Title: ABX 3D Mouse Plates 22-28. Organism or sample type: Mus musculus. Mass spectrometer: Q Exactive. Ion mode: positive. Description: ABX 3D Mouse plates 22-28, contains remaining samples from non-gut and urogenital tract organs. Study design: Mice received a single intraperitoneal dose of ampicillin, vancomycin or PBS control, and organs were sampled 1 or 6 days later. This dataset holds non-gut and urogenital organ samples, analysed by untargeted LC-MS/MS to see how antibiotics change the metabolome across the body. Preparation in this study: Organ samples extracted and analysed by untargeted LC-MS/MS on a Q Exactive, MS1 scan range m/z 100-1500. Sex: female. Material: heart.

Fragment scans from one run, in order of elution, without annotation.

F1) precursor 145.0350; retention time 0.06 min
mz = { 62.9294,78.9972,84.9598,97.0075,103.9559,104.0085,118.9672,121.9661,122.0191,123.0225 };
y = { 2,2,11,6,2,3,4,19,100,1 };

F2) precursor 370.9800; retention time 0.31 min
mz = { 120.9659,166.0027,184.0114,191.0332,272.9691,273.0058,290.9254,290.9809,291.0155,292.0164 };
y = { 9,6,13,4,23,47,8,17,100,14 };

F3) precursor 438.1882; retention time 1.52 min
mz = { 86.0964,104.1070,152.0291,184.0731,438.1885 };
y = { 27,100,5,88,12 };

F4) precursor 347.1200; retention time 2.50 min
mz = { 136.0617,179.0719,208.0601,221.0522,245.7456,284.0917,286.1105,287.1022,347.1214 };
y = { 100,5,9,5,6,23,7,11,35 };

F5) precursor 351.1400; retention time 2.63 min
mz = { 74.9691,86.0967,90.9768,132.8812,180.1379,333.1295,351.1405 };
y = { 4,5,9,5,6,6,100 };

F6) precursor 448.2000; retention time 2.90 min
mz = { 70.0653,86.0968,104.1068,448.2017 };
y = { 8,9,9,100 };

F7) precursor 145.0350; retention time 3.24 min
mz = { 78.9972,84.9596,91.0541,97.0076,104.0082,115.0539,117.0697,121.9659,122.0190,145.0352 };
y = { 2,8,1,7,4,2,10,4,100,2 };

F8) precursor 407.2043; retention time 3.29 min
mz = { 59.9396,86.0967,95.0497,102.9031,107.0487,131.0854,133.1009,258.0602,334.7019 };
y = { 72,90,83,70,84,74,77,100,83 };

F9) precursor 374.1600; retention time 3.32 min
mz = { 60.0362,65.0285,109.0643,111.1036,356.1488,374.1612 };
y = { 40,50,56,49,56,100 };

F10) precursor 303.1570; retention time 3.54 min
mz = { 81.0700,105.0698,206.8487,242.1008,243.1055,256.1152,284.1100,285.1112,285.1464,303.1561 };
y = { 11,10,9,17,11,9,12,11,10,100 };

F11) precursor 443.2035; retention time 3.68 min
mz = { 81.0702,86.0965,100.9655,178.9315 };
y = { 98,96,100,100 };

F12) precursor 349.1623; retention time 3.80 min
mz = { 96.8557,129.9992,222.8650,349.1623 };
y = { 8,7,8,100 };

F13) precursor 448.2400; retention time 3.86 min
mz = { 93.0697,95.0490,107.0490,107.0853,109.0652,113.0596,131.0856,135.0807,137.0602,184.0734 };
y = { 86,73,78,100,83,97,78,76,69,81 };

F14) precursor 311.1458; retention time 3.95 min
mz = { 108.0440,135.9662,156.0107,156.0768,271.2821,302.8682,311.1458 };
y = { 8,6,7,11,7,7,100 };

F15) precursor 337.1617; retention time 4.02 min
mz = { 54.9386,79.0546,104.1070,109.0642,190.2007,223.1114,319.1640,330.9940,337.1591 };
y = { 5,8,10,9,6,9,7,7,100 };

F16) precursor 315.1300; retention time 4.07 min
mz = { 81.0699,161.0955,213.1016,226.0739,229.0961,240.0889,241.0968,255.1124,283.1073,284.1112 };
y = { 5,4,4,20,18,5,100,51,77,9 };

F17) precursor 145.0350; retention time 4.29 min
mz = { 84.9597,91.0542,97.0076,104.0085,105.0697,117.0698,121.9662,122.0191,140.0297,145.0355 };
y = { 6,3,7,3,2,13,9,100,2,3 };

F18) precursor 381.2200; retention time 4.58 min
mz = { 69.0701,95.0486,107.0489,117.0691,123.1071,159.0807,289.1798,381.2246 };
y = { 7,7,9,7,7,9,10,100 };

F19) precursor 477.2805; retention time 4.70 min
mz = { 106.8709,184.0738,251.2906,296.0883,322.2723,336.2587,445.2262,477.2836 };
y = { 3,4,4,3,4,3,4,100 };

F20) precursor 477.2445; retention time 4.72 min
mz = { 54.0059,104.1070,120.9683,184.0735,335.2615,477.2399 };
y = { 5,5,5,9,5,100 };

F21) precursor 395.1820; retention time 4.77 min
mz = { 70.9141,172.7873,184.0729,202.9302,247.7317,377.1762,395.1828 };
y = { 2,2,2,2,2,2,100 };

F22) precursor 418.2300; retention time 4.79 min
mz = { 67.0547,91.0543,105.0694,107.0852,109.0646,178.1984,199.1479,291.1221,414.1115,418.2272 };
y = { 7,7,5,5,6,5,5,5,5,100 };

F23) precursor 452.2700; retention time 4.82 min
mz = { 93.9454,104.1067,184.0729,452.2715 };
y = { 4,4,10,100 };

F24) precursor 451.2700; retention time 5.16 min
mz = { 67.0049,88.0923,130.9657,184.0727,209.1162,269.0453,292.0560,451.2677 };
y = { 7,7,9,9,8,7,7,100 };

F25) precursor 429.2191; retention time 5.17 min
mz = { 211.0636,229.0744,243.0902,257.1057,261.1003,265.1106,275.1159,283.1202,365.1999,429.2239 };
y = { 5,7,59,32,19,8,10,10,19,100 };

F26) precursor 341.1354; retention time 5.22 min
mz = { 81.0697,83.0490,85.0286,93.0699,107.0852,117.0699,145.1000,308.9763,323.1991,341.1361 };
y = { 8,5,7,8,7,5,5,5,10,100 };

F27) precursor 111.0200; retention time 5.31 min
mz = { 55.0547,70.9420,77.9989,78.9991,87.0040,88.0042,88.9523,89.0019,97.0094,98.0070 };
y = { 3,32,6,3,41,100,9,22,44,12 };

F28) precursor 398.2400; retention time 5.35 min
mz = { 67.0545,81.0700,91.0542,93.0698,109.0641,117.0702,129.0549,159.1162,184.0726,398.2415 };
y = { 2,3,2,2,2,2,2,2,2,100 };

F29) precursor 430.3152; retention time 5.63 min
mz = { 54.9502,64.9558,71.0858,184.0732,201.8427,293.2107,312.2207,348.7511 };
y = { 46,51,74,77,69,100,79,64 };

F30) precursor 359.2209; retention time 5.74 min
mz = { 79.0543,81.0699,91.0539,93.0700,105.0698,129.0698,131.0852,184.0730,341.2104,359.2188 };
y = { 29,30,30,28,14,15,24,13,31,100 };

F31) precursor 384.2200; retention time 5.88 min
mz = { 67.0545,79.0540,86.0961,105.0691,109.1006,142.8303,184.0732,243.7451,323.1134,384.2228 };
y = { 6,9,10,7,6,7,10,6,7,100 };

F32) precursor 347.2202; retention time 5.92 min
mz = { 79.0543,81.0700,101.0597,107.0491,125.0961,129.0543,157.1009,184.0728,315.1942,347.2189 };
y = { 5,3,14,10,4,9,4,8,8,100 };

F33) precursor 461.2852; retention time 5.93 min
mz = { 55.9682,86.0962,184.0731,189.1394,435.1189,459.4327,461.2888 };
y = { 4,11,37,5,6,5,100 };

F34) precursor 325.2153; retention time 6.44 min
mz = { 55.0547,69.0703,71.0858,81.0700,93.0698,95.0855,119.0854,143.0855,169.1011,325.2138 };
y = { 8,8,9,22,9,20,8,9,7,100 };

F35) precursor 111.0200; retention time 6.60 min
mz = { 70.9420,77.9988,78.9990,87.0040,88.0042,88.9522,89.0019,96.0091,97.0094,98.0070 };
y = { 13,9,3,45,100,5,23,3,45,12 };

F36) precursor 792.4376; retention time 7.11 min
mz = { 67.0548,86.0964,146.9816,184.0731,185.0764,279.9315,376.1210,397.0490,520.1532,609.3783 };
y = { 3,33,12,100,5,3,3,3,3,5 };

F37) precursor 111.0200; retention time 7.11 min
mz = { 70.9420,77.9988,78.9991,87.0040,88.0042,88.9523,89.0019,96.0091,97.0094,98.0072 };
y = { 12,9,3,52,100,5,24,3,46,9 };

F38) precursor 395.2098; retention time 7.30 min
mz = { 67.0545,71.0856,81.0699,84.9597,95.0854,141.1276,345.2410,377.1997,378.2002,395.2149 };
y = { 3,4,4,82,3,3,15,100,15,4 };

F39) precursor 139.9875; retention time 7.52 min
mz = { 56.9426,56.9652,57.9352,67.9351,72.9373,74.0966,98.9612,113.9634,116.9717,139.9876 };
y = { 2,2,15,3,4,16,8,3,100,5 };

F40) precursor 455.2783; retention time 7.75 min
mz = { 57.0703,86.0961,87.0440,93.0695,184.0733,197.0804,237.1121,313.2043,331.2148,455.2758 };
y = { 5,4,4,4,10,100,6,17,4,4 };

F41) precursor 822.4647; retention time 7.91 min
mz = { 62.9821,86.0964,88.9974,124.9995,146.9818,162.9072,184.0731,327.2263,328.2307,430.1750 };
y = { 7,33,22,4,4,3,100,84,4,11 };

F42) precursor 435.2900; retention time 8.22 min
mz = { 57.0703,112.9997,169.0256,174.9904,189.0061,329.1766,330.1815,331.1767,349.1884,372.2014 };
y = { 8,58,100,6,7,29,10,40,9,7 };

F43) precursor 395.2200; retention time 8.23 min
mz = { 116.9717,158.9949,173.0105,174.9898,177.0056,187.0258,189.0053,313.1661,331.1771,349.1877 };
y = { 33,28,47,48,32,23,73,45,100,41 };

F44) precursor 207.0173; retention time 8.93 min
mz = { 113.9633,115.9639,116.9717,133.9743,148.0866,149.0595,156.9902,165.1138,165.9907,184.0014 };
y = { 2,100,5,26,2,2,3,9,7,11 };

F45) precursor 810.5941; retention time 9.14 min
mz = { 86.0965,120.9659,146.9816,184.0732,207.9982,264.2681,273.9909,275.9927 };
y = { 20,5,22,100,24,5,4,4 };

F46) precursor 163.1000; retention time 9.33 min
mz = { 72.9373,82.0287,90.9475,105.0336,113.9636,122.0714,131.9742,133.9530,136.0757,163.0979 };
y = { 25,3,6,5,86,5,29,4,3,100 };

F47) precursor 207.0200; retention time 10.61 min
mz = { 86.1040,115.9639,116.0524,116.9718,133.9742,156.9903,165.1133,165.9909,184.0016,186.2284 };
y = { 1,100,1,3,21,5,3,6,10,1 };

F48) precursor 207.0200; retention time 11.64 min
mz = { 58.0655,95.9972,115.9639,116.9718,133.9744,152.0709,156.9909,165.1132,165.9911,184.0009 };
y = { 2,1,100,3,28,2,3,2,7,13 };

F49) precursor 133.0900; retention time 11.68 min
mz = { 59.9306,64.9276,89.0019,89.0596,90.0009,98.0072,117.9596,118.9673,123.9643 };
y = { 7,100,38,83,8,38,9,11,89 };

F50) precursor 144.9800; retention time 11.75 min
mz = { 62.9294,103.9554,121.9659,122.9695,131.9615,144.9819 };
y = { 19,17,100,1,1,4 };

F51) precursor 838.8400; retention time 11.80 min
mz = { 56.9708,71.0857,90.9766,158.9640,184.0726,226.9511,362.9279,401.9019,430.9138,591.7089 };
y = { 3,3,48,65,23,100,24,3,5,4 };
